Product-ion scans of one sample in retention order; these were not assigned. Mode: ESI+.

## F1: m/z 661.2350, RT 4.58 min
{100.0392; I=1 | 128.0529; I=10 | 136.0758; I=4 | 160.0428; I=9 | 174.0583; I=38 | 177.1022; I=6 | 178.1039; I=1 | 263.1216; I=7 | 309.1266; I=100 | 353.1168; I=16}

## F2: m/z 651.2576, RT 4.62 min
{91.0532; I=3 | 128.0530; I=20 | 160.0428; I=71 | 174.0586; I=67 | 177.1024; I=12 | 217.0649; I=11 | 263.1205; I=10 | 309.1271; I=61 | 353.1164; I=100}

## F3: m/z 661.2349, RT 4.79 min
{100.0392; I=2 | 128.0527; I=10 | 136.0758; I=4 | 160.0427; I=9 | 174.0581; I=38 | 177.1023; I=7 | 217.0647; I=2 | 263.1208; I=6 | 309.1266; I=100 | 353.1166; I=15}

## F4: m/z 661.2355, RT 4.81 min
{100.0392; I=2 | 128.0525; I=11 | 136.0755; I=5 | 146.0633; I=2 | 160.0422; I=9 | 174.0580; I=43 | 177.1021; I=7 | 217.0645; I=2 | 263.1212; I=8 | 309.1264; I=100 | 310.1294; I=15 | 353.1164; I=14}

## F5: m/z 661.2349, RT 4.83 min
{100.0392; I=2 | 128.0528; I=11 | 136.0757; I=5 | 146.0632; I=2 | 160.0426; I=9 | 174.0583; I=41 | 177.1022; I=7 | 217.0637; I=2 | 263.1217; I=8 | 309.1266; I=100 | 310.1295; I=16 | 353.1162; I=15}

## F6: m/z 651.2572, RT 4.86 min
{114.0374; I=4 | 128.0531; I=15 | 136.0757; I=7 | 160.0426; I=59 | 174.0581; I=55 | 177.1024; I=12 | 217.0644; I=9 | 263.1219; I=11 | 309.1267; I=55 | 353.1163; I=100}

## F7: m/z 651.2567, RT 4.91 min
{114.0373; I=3 | 128.0529; I=14 | 136.0759; I=7 | 160.0429; I=59 | 174.0583; I=55 | 177.1022; I=11 | 217.0645; I=8 | 263.1217; I=10 | 309.1271; I=51 | 353.1167; I=100}

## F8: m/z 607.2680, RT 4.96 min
{128.0527; I=10 | 136.0757; I=5 | 174.0583; I=36 | 177.1022; I=8 | 309.1268; I=100}

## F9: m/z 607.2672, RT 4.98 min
{89.0591; I=2 | 100.0393; I=2 | 128.0529; I=13 | 136.0755; I=5 | 160.0430; I=1 | 174.0583; I=39 | 309.1271; I=100}

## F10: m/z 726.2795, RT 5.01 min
{100.0391; I=1 | 116.0705; I=22 | 128.0528; I=11 | 136.0759; I=5 | 160.0427; I=49 | 174.0583; I=47 | 177.1019; I=9 | 217.0641; I=8 | 253.1314; I=11 | 263.1219; I=8 | 309.1266; I=38 | 331.1087; I=5 | 353.1165; I=100 | 374.1714; I=12}

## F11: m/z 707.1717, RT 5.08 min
{100.0393; I=2 | 114.0373; I=2 | 128.0529; I=13 | 136.0755; I=5 | 146.0636; I=2 | 160.0426; I=56 | 174.0584; I=49 | 177.1021; I=9 | 189.0699; I=1 | 194.0822; I=1 | 217.0643; I=9 | 220.0427; I=2 | 263.1214; I=9 | 309.1268; I=50 | 335.1064; I=4 | 353.1166; I=100 | 354.1198; I=19 | 355.1160; I=6}

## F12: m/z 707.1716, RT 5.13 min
{100.0390; I=2 | 114.0369; I=2 | 128.0524; I=12 | 136.0753; I=6 | 160.0426; I=62 | 174.0584; I=52 | 177.1026; I=9 | 189.0688; I=2 | 217.0642; I=9 | 263.1214; I=10 | 309.1267; I=51 | 353.1165; I=100 | 354.1199; I=19}

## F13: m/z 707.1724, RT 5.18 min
{114.0366; I=2 | 128.0527; I=14 | 160.0426; I=62 | 174.0583; I=52 | 177.1026; I=9 | 217.0644; I=8 | 263.1210; I=10 | 309.1269; I=53 | 353.1162; I=100 | 357.0888; I=3}

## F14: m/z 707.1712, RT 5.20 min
{100.0394; I=2 | 114.0367; I=3 | 128.0525; I=13 | 136.0753; I=5 | 160.0425; I=63 | 174.0581; I=50 | 177.1020; I=8 | 217.0641; I=10 | 263.1208; I=9 | 309.1264; I=53 | 353.1164; I=100}

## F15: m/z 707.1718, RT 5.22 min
{100.0387; I=3 | 114.0369; I=4 | 128.0526; I=20 | 136.0754; I=8 | 160.0425; I=84 | 174.0583; I=68 | 177.1022; I=11 | 217.0642; I=11 | 263.1221; I=14 | 309.1272; I=68 | 335.1050; I=7 | 353.1163; I=100 | 355.0639; I=24}

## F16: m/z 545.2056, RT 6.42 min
{114.0375; I=5 | 128.0524; I=24 | 160.0426; I=47 | 174.0584; I=44 | 177.1021; I=12 | 217.0640; I=9 | 263.1219; I=7 | 353.1161; I=100}

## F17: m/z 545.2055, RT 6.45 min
{91.0541; I=5 | 114.0366; I=5 | 128.0521; I=19 | 136.0749; I=6 | 174.0583; I=50 | 177.1040; I=14 | 309.1257; I=18 | 353.1163; I=100}

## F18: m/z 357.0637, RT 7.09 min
{109.0282; I=6 | 141.0692; I=27 | 153.0008; I=14 | 169.0652; I=13 | 197.0595; I=17 | 231.0804; I=5 | 245.0962; I=7 | 257.0954; I=13 | 261.0217; I=50 | 273.0914; I=29 | 355.0630; I=100}

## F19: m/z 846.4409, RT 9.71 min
{69.0336; I=1 | 119.0853; I=100 | 135.0804; I=38 | 281.1384; I=9 | 415.2105; I=62 | 432.2374; I=13}

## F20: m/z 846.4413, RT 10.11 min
{69.0331; I=1 | 107.0854; I=2 | 119.0855; I=100 | 120.0890; I=8 | 129.0548; I=5 | 135.0804; I=33 | 147.0653; I=5 | 281.1389; I=11 | 415.2115; I=55 | 432.2383; I=25 | 437.1938; I=1}

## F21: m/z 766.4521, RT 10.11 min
{107.0859; I=2 | 119.0856; I=100 | 135.0803; I=37 | 281.1385; I=9 | 415.2112; I=54 | 432.2384; I=17 | 437.1929; I=7}

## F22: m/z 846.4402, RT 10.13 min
{69.0332; I=1 | 107.0855; I=2 | 111.0441; I=2 | 119.0855; I=100 | 120.0889; I=9 | 129.0549; I=5 | 133.0648; I=2 | 135.0804; I=35 | 147.0650; I=5 | 281.1386; I=12 | 295.1177; I=1 | 415.2116; I=68 | 432.2382; I=31}

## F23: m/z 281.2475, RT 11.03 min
{95.0852; I=1 | 144.0807; I=11 | 173.0835; I=100 | 184.0755; I=18 | 198.0913; I=13 | 200.1077; I=5 | 212.1072; I=5 | 214.1221; I=2}

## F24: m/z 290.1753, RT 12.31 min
{69.0702; I=3 | 92.0497; I=10 | 120.0444; I=100 | 153.1275; I=28}

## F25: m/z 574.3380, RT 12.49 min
{149.0234; I=100 | 150.0270; I=8 | 205.0862; I=38 | 279.1591; I=43}

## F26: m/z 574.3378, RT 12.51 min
{149.0235; I=100 | 150.0269; I=8 | 205.0862; I=37 | 279.1594; I=42}

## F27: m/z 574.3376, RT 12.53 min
{149.0234; I=100 | 150.0268; I=8 | 205.0860; I=37 | 279.1592; I=40}

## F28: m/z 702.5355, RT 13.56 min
{86.0974; I=5 | 89.0600; I=40 | 133.0863; I=25 | 184.0739; I=100 | 702.5347; I=49}

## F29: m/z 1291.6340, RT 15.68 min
{581.2425; I=4 | 637.3047; I=100 | 654.3306; I=21 | 659.2864; I=5 | 972.9812; I=4 | 974.9576; I=3 | 1273.6030; I=6 | 1291.6307; I=21}

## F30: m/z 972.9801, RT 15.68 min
{581.2421; I=13 | 637.3046; I=100 | 654.3305; I=45 | 659.2870; I=9 | 972.9841; I=3}

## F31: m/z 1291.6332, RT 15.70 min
{581.2419; I=4 | 637.3051; I=100 | 654.3310; I=24 | 659.2872; I=7 | 972.4765; I=4 | 974.9545; I=3 | 1273.5984; I=8 | 1291.6305; I=25}

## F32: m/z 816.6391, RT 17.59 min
{85.1014; I=4 | 89.0599; I=30 | 99.1173; I=2 | 133.0859; I=16 | 184.0733; I=100 | 816.6403; I=52}

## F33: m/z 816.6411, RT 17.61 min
{86.0967; I=4 | 89.0598; I=20 | 133.0856; I=8 | 184.0733; I=100 | 816.6392; I=32}

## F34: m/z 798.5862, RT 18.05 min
{149.0232; I=100 | 167.0338; I=28 | 184.0737; I=37 | 279.1593; I=8 | 391.2842; I=40 | 413.2661; I=25 | 796.5867; I=3}

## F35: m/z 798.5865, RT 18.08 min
{71.0858; I=5 | 149.0233; I=100 | 167.0340; I=27 | 184.0739; I=50 | 391.2842; I=36 | 413.2667; I=23}

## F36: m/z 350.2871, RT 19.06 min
{108.0809; I=13 | 127.0452; I=13 | 140.0533; I=6 | 154.0675; I=5 | 350.2882; I=100}

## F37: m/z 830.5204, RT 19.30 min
{91.0545; I=3 | 119.0855; I=100 | 184.0739; I=35 | 653.4407; I=28}

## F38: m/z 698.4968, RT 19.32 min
{91.0531; I=4 | 119.0855; I=100 | 653.4404; I=10 | 698.4969; I=28}

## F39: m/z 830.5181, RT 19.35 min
{119.0854; I=68 | 146.9819; I=5 | 184.0735; I=100 | 653.4383; I=15}

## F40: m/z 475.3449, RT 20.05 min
{150.9699; I=23 | 152.9494; I=12 | 166.9648; I=12 | 182.9607; I=6 | 193.0165; I=100 | 209.0127; I=21 | 211.0281; I=16 | 227.0225; I=7 | 249.0793; I=31 | 267.0900; I=18 | 283.0864; I=10 | 321.1366; I=5 | 475.3445; I=70}

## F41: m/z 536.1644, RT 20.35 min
{73.0467; I=35 | 147.0656; I=57 | 149.0448; I=38 | 167.0555; I=5 | 207.0330; I=8 | 221.0842; I=14 | 223.0639; I=6 | 225.0432; I=9 | 265.0204; I=5 | 281.0513; I=100 | 299.0618; I=60 | 326.9660; I=15 | 341.0186; I=7 | 344.9767; I=11 | 415.0369; I=7 | 503.1070; I=22 | 519.1382; I=13 | 536.1654; I=14}

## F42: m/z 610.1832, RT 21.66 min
{73.0464; I=100 | 147.0655; I=51 | 149.0449; I=37 | 221.0842; I=71 | 239.0951; I=32 | 266.9990; I=66 | 281.0509; I=53 | 285.0095; I=44 | 299.0613; I=35 | 326.9668; I=8 | 339.0391; I=3 | 344.9793; I=6 | 355.0696; I=93 | 371.1035; I=5 | 400.9850; I=18 | 418.9955; I=8 | 577.1235; I=5 | 610.1832; I=61}

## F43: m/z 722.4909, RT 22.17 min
{184.0739; I=4 | 439.2035; I=21 | 495.2660; I=84 | 551.3295; I=41 | 663.4531; I=100 | 685.4371; I=10}

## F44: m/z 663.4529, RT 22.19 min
{147.1178; I=2 | 307.1100; I=3 | 327.0789; I=4 | 383.1414; I=22 | 439.2043; I=69 | 495.2668; I=100 | 551.3294; I=14 | 607.3912; I=16 | 663.4528; I=69}

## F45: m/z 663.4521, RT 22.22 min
{147.1169; I=1 | 307.1096; I=3 | 327.0778; I=4 | 363.1721; I=3 | 383.1408; I=20 | 439.2032; I=68 | 495.2660; I=100 | 551.3288; I=14 | 607.3915; I=16 | 663.4527; I=69}

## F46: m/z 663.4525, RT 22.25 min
{147.1169; I=2 | 327.0778; I=4 | 363.1723; I=3 | 383.1409; I=24 | 439.2029; I=72 | 495.2656; I=100 | 551.3284; I=14 | 607.3898; I=15 | 663.4520; I=66}

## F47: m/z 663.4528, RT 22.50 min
{327.0784; I=5 | 383.1410; I=23 | 439.2032; I=72 | 495.2655; I=100 | 551.3266; I=13 | 607.3898; I=19 | 663.4526; I=99}

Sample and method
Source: Mus musculus
Mass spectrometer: impact II
Preparation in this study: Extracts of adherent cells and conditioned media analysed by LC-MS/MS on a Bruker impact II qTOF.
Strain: RAW264.7
Material: conditioned medium
Treatment: exposed to B. thailandensis
Time: 24 h post exposure
Dose: MOI 200
Dataset: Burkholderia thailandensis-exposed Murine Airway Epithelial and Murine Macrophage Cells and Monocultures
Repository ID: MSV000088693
